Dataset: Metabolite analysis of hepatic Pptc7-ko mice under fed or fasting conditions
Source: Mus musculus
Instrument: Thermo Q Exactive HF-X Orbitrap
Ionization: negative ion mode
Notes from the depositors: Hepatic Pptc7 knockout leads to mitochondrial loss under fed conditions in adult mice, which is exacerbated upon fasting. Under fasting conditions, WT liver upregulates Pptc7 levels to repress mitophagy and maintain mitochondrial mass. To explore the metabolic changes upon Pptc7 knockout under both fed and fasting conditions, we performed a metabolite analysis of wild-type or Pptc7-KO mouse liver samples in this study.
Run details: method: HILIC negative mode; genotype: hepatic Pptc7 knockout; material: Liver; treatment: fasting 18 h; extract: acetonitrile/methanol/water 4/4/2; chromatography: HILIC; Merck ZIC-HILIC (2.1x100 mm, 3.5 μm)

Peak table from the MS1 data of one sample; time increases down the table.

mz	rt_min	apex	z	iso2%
344.480	10.98	1.5e6	-	-
346.398	10.98	1.4e6	-	-
343.021	10.98	1.3e6	-	-
372.051	10.98	1.1e6	-	-
409.051	10.98	9.6e5	-	-
134.046	10.99	3.6e6	-	-
554.136	10.99	1.7e6	1	-
368.038	10.99	1.2e6	-	-
321.130	10.99	6.3e5	-	-
687.051	10.99	6.0e5	-	-
698.161	11.00	4.9e6	1	7
621.038	11.00	3.8e6	1	-
445.981	11.00	3.5e6	1	-
346.481	11.00	1.7e6	-	-
310.015	11.00	1.5e6	-	-
341.091	11.00	8.1e5	-	-
402.994	11.00	6.4e5	-	-
336.076	11.00	5.7e5	-	-
120.970	11.00	4.2e6	-	-
173.056	11.00	2.5e6	-	-
217.071	11.00	1.2e6	-	-
175.035	11.00	1.2e6	-	-
287.136	11.00	1.2e6	-	-
306.065	11.01	1.9e6	-	-
520.021	11.01	1.4e6	-	-
146.965	11.01	1.2e6	-	-
579.988	11.01	7.0e5	-	-
331.126	11.02	4.2e6	1	-
272.883	11.02	2.7e6	-	-
235.953	11.02	2.2e6	-	-
208.934	11.02	1.7e6	-	-
370.868	11.02	1.2e6	-	-
318.119	11.02	1.0e6	-	-
322.060	11.02	9.9e5	-	-
314.965	11.02	9.5e5	-	-
467.091	11.02	9.3e5	-	-
72.992	11.02	8.7e5	-	-
597.999	11.02	7.1e5	-	-
393.072	11.02	6.6e5	-	-
210.931	11.02	6.5e5	-	-
273.883	11.02	6.3e5	-	-
446.574	11.02	6.0e5	-	-
316.103	11.02	5.4e5	-	-
324.093	11.02	5.2e5	-	-
444.023	11.03	4.6e6	1	-
449.065	11.03	4.6e6	-	-
195.905	11.03	4.5e6	1	-
292.891	11.03	4.3e6	-	-
292.946	11.03	4.3e6	-	-
236.988	11.03	3.6e6	-	-
183.006	11.03	2.9e6	-	-
260.983	11.03	2.5e6	-	-
336.898	11.03	2.5e6	-	-
234.921	11.03	2.4e6	-	-
304.115	11.03	2.1e6	1	-
343.091	11.03	1.6e6	-	-
192.911	11.03	1.5e6	-	-
196.903	11.03	1.3e6	-	-
235.991	11.03	1.0e6	-	-
293.891	11.03	9.0e5	-	-
174.051	11.03	7.6e5	-	-
523.958	11.03	7.2e5	-	-
423.065	11.03	6.7e5	-	-
294.888	11.03	6.4e5	-	-
233.924	11.04	3.6e6	1	7
97.020	11.04	2.7e6	-	-
96.941	11.04	2.7e6	-	-
97.022	11.04	2.6e6	-	-
178.962	11.04	1.7e6	-	-
134.894	11.04	1.5e6	-	-
271.925	11.04	1.0e6	-	-
264.109	11.04	8.4e5	-	-
158.938	11.04	7.2e5	-	-
280.973	11.04	6.5e5	-	-
293.945	11.04	6.4e5	-	-
466.005	11.04	6.3e5	-	-
335.902	11.04	5.6e5	-	-
156.926	11.05	1.0e6	-	-
152.001	11.05	1.0e6	-	-
114.935	11.05	9.7e5	-	-
272.922	11.05	9.2e5	-	-
91.029	11.05	8.9e5	-	-
322.044	11.05	8.4e5	-	-
295.049	11.05	8.1e5	-	-
196.885	11.05	6.6e5	-	-
218.944	11.05	5.6e5	-	-
254.911	11.06	3.4e6	-	-
430.077	11.06	2.9e6	1	-
348.902	11.06	2.7e6	1	20
495.101	11.06	2.2e6	2	-
415.066	11.06	1.5e6	1	-
97.958	11.07	3.6e6	-	-
253.914	11.07	3.3e6	1	9
196.923	11.07	8.9e5	-	-
408.869	11.07	5.6e5	-	-
330.892	11.08	3.3e6	1	14
280.011	11.08	3.1e6	-	-
216.909	11.08	2.4e6	-	-
312.881	11.08	7.6e5	-	-
317.099	11.09	3.0e6	1	-
